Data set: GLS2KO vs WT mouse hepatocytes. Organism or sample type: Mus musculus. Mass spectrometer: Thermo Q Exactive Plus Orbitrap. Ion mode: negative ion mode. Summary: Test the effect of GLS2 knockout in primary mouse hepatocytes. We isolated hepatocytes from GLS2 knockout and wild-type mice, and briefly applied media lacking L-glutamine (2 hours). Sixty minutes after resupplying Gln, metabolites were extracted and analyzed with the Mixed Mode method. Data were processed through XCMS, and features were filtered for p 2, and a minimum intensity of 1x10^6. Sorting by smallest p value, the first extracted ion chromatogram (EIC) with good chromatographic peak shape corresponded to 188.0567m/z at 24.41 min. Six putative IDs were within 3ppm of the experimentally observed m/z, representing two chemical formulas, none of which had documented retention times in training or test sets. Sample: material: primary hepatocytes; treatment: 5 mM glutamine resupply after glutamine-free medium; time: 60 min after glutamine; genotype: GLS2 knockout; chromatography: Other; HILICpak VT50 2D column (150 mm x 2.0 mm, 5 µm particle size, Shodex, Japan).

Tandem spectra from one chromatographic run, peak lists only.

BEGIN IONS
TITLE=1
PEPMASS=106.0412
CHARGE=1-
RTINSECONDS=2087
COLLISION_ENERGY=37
57.1927 246
58.7408 244
64.4537 246
86.0261 251
90.0095 999
END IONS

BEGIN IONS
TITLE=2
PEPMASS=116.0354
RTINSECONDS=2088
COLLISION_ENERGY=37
54.9118 192
71.2163 963
71.2199 213
89.0147 999
102.2522 215
END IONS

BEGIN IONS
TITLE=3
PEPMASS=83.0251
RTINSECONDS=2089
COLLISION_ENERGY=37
57.0843 58
63.5197 57
72.5671 60
83.0250 999
END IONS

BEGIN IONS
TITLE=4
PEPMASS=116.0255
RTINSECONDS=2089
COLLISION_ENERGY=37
50.1318 125
59.6944 102
59.8127 128
72.3407 184
77.4914 110
85.5451 106
89.0146 533
98.1569 115
116.0259 999
END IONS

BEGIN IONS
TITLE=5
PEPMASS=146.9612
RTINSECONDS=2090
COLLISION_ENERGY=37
71.4159 875
89.5409 869
123.0292 999
131.8171 959
END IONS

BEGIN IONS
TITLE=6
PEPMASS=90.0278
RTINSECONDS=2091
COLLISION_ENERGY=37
64.4599 774
72.9142 657
90.0278 999
END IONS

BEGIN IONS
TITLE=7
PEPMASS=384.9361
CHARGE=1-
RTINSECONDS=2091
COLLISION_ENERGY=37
54.7962 110
67.8507 119
95.7080 106
112.9856 999
133.2776 119
198.7471 132
232.4814 122
270.1067 117
END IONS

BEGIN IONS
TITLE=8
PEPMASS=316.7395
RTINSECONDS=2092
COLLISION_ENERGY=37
73.0115 17
112.9857 106
126.9051 199
316.7398 999
END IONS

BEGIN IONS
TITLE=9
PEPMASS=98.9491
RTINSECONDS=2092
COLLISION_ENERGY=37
56.9235 10
67.9893 9
82.9540 47
98.9489 999
END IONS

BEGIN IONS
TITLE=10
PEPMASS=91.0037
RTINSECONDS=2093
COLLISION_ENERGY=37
57.6521 215
60.3951 216
62.8515 215
71.2454 419
71.2492 999
80.3719 187
END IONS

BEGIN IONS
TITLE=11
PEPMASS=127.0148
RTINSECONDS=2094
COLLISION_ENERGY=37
126.9051 999
END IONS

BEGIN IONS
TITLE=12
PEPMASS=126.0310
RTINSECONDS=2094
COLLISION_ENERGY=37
64.6249 453
69.0750 372
71.6874 687
71.6908 727
115.4809 377
126.0310 999
END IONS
